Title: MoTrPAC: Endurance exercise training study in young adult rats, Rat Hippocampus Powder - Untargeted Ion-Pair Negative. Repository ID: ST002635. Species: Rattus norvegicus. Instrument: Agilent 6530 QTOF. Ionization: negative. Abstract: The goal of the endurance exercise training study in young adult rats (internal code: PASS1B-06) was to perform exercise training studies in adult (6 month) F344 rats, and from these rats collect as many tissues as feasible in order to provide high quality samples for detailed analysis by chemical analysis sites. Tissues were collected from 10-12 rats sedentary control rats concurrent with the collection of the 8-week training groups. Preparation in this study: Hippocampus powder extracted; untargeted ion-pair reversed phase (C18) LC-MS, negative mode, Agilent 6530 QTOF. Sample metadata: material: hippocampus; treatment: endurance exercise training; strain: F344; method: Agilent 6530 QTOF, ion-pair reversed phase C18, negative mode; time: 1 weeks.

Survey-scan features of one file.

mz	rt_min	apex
1040.038	0.52	5.6e3
980.017	0.54	1.8e5
982.992	0.54	2.0e4
955.972	0.54	1.2e4
966.001	0.54	4.5e3
545.011	1.00	4.8e3
1041.919	1.02	6.2e3
665.025	1.05	2.8e4
567.042	1.05	1.2e4
747.033	1.05	1.2e4
494.989	1.05	7.3e3
772.964	1.05	5.8e3
952.955	1.05	5.6e3
1034.961	1.05	5.5e3
1050.940	1.05	5.0e3
870.947	1.05	4.5e3
1036.960	1.05	4.3e3
861.995	1.10	9.9e3
1113.939	1.10	5.1e3
712.949	1.12	1.2e5
614.966	1.12	1.1e5
794.957	1.12	1.1e5
696.975	1.12	1.0e5
141.026	1.12	1.0e5
810.932	1.12	9.5e4
630.941	1.12	8.1e4
598.991	1.12	8.1e4
892.940	1.12	7.9e4
778.983	1.12	7.2e4
728.924	1.12	6.8e4
876.965	1.12	6.7e4
990.923	1.12	6.3e4
908.915	1.12	6.2e4
516.983	1.12	6.1e4
974.948	1.12	6.0e4
680.999	1.12	5.9e4
419.000	1.12	5.5e4
434.975	1.12	5.5e4
532.958	1.12	5.4e4
826.907	1.12	4.6e4
1072.931	1.12	4.6e4
1006.897	1.12	4.3e4
1088.906	1.12	4.0e4
501.008	1.12	4.0e4
958.973	1.12	3.8e4
1056.956	1.12	3.8e4
336.992	1.12	3.7e4
583.017	1.12	3.7e4
321.018	1.12	3.7e4
1170.914	1.12	3.2e4
157.001	1.12	3.2e4
1154.939	1.12	3.0e4
403.026	1.12	2.8e4
924.889	1.12	2.7e4
1104.881	1.12	2.5e4
1186.889	1.12	2.5e4
646.916	1.12	2.4e4
1040.981	1.12	2.1e4
450.950	1.12	2.0e4
1138.962	1.12	1.9e4
239.009	1.12	1.9e4
305.043	1.12	1.8e4
548.933	1.12	1.8e4
1022.873	1.12	1.6e4
744.899	1.12	1.5e4
223.034	1.12	1.5e4
352.967	1.12	1.4e4
59.018	1.12	1.1e4
842.882	1.12	1.0e4
814.931	1.12	1.0e4
1122.917	1.12	1.0e4
912.914	1.12	8.8e3
896.941	1.12	8.2e3
716.949	1.12	8.2e3
1173.916	1.12	8.0e3
1130.911	1.12	8.0e3
387.051	1.12	7.9e3
1120.857	1.12	7.5e3
503.008	1.12	7.5e3
830.906	1.12	7.5e3
1092.907	1.12	7.5e3
1122.854	1.12	7.2e3
732.923	1.12	7.1e3
764.012	1.12	7.0e3
940.866	1.12	6.9e3
944.997	1.12	6.9e3
1163.927	1.12	6.8e3
1081.920	1.12	6.3e3
1032.926	1.12	5.4e3
928.890	1.12	5.3e3
1121.914	1.12	5.3e3
1065.946	1.12	5.2e3
618.966	1.12	5.2e3
1162.929	1.12	5.1e3
1146.884	1.12	4.9e3
1080.910	1.12	4.9e3
944.001	1.12	4.9e3
1107.009	1.12	4.9e3
1023.935	1.12	4.8e3
1129.914	1.12	4.8e3
1178.902	1.12	4.7e3
1039.912	1.12	4.6e3
354.966	1.12	4.3e3
1048.901	1.12	4.3e3
1031.923	1.12	4.0e3
1164.430	1.12	4.0e3
862.990	1.13	1.3e4
1122.986	1.13	9.9e3
1108.885	1.13	6.5e3
254.984	1.13	4.4e3
962.972	1.13	4.2e3
145.062	1.22	4.4e4
325.126	1.22	6.4e3
402.165	1.23	1.9e4
214.049	1.23	1.2e4
659.268	1.23	6.0e3
471.152	1.23	5.0e3
792.243	1.23	4.1e3
381.111	1.25	4.8e4
756.154	1.25	3.9e4
631.139	1.25	3.9e4
881.169	1.25	3.5e4
749.082	1.25	3.1e4
1006.183	1.25	2.6e4
624.067	1.25	2.5e4
839.124	1.25	1.5e4
964.137	1.25	1.4e4
888.240	1.25	1.4e4
589.094	1.25	1.3e4
971.210	1.25	1.2e4
1089.151	1.25	9.5e3
846.194	1.25	9.2e3
758.152	1.25	8.6e3
721.180	1.25	8.2e3
714.108	1.25	8.1e3
499.052	1.27	4.1e4
755.137	1.27	2.2e4
506.125	1.27	1.8e4
249.023	1.28	8.3e4
630.122	1.28	4.2e4
505.107	1.28	4.1e4
886.206	1.28	3.0e4
892.260	1.28	2.4e4
637.191	1.28	2.4e4
762.208	1.28	1.7e4
761.191	1.28	1.6e4
79.958	1.28	7.2e3
595.149	1.28	5.9e3
374.038	1.28	5.6e3
124.008	1.30	8.1e4
636.176	1.30	3.6e4
511.161	1.30	3.0e4
898.315	1.30	2.0e4
1160.453	1.30	1.5e4
767.245	1.30	1.4e4
380.092	1.30	1.1e4
643.248	1.30	1.1e4
768.262	1.30	1.1e4
1154.398	1.30	8.3e3
1023.329	1.30	7.3e3
1029.383	1.30	6.7e3
339.065	1.30	4.9e3
726.217	1.30	4.2e3
648.285	1.32	3.1e4
773.300	1.32	2.4e4
517.216	1.32	2.3e4
904.369	1.32	1.9e4
905.384	1.32	1.6e4
1166.507	1.32	1.3e4
255.077	1.32	1.2e4
387.163	1.32	9.8e3
1035.438	1.32	7.8e3
642.230	1.32	7.8e3
1041.493	1.32	4.2e3
779.355	1.33	1.3e5
1172.562	1.33	5.7e4
386.147	1.33	2.5e4
654.340	1.33	2.5e4
1178.618	1.33	2.3e4
785.409	1.33	2.0e4
392.201	1.33	1.7e4
130.063	1.33	1.6e4
910.425	1.33	1.2e4
523.270	1.33	1.2e4
261.132	1.33	1.1e4
88.041	1.33	9.3e3
916.477	1.33	6.2e3
1047.549	1.33	5.4e3
851.400	1.35	8.7e3
595.316	1.35	6.2e3
585.217	1.40	9.3e3
313.128	1.40	4.9e3
595.166	1.42	6.4e3
637.213	1.42	5.3e3
778.232	1.42	5.1e3
726.235	1.42	5.0e3
281.031	1.43	1.9e4
464.097	1.43	1.4e4
736.185	1.43	9.9e3
140.012	1.43	9.9e3
